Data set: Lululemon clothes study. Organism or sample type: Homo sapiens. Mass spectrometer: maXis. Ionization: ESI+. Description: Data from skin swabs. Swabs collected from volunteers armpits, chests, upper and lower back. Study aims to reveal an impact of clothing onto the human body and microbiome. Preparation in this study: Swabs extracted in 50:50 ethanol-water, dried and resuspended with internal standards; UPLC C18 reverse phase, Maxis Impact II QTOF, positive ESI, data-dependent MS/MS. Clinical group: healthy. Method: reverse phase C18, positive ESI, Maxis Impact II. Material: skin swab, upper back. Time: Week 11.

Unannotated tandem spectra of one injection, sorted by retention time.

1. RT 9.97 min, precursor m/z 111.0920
111.092(100)
101.008(12)

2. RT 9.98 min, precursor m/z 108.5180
100.950(32)
100.015(100)
98.016(76)
93.041(63)
90.952(63)
87.004(56)

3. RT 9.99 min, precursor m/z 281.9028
281.902(52)
280.256(18)
271.899(32)
265.910(15)
264.901(15)
260.892(45)
259.896(60)
258.891(100)
257.892(18)
256.882(15)
255.913(20)
242.876(19)
240.879(15)
229.942(19)
229.879(23)
228.874(26)
225.892(15)
224.864(28)
224.193(25)
224.064(16)
222.900(16)
222.867(55)
222.125(25)
220.910(16)
211.997(20)
196.861(21)
184.899(26)
171.973(18)
166.876(17)
158.987(21)
150.862(15)
149.856(15)
140.896(21)
118.975(33)
115.954(17)
115.864(15)

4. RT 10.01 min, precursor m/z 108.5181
100.045(12)
100.018(28)
98.014(100)
96.007(11)
87.003(18)
74.937(12)
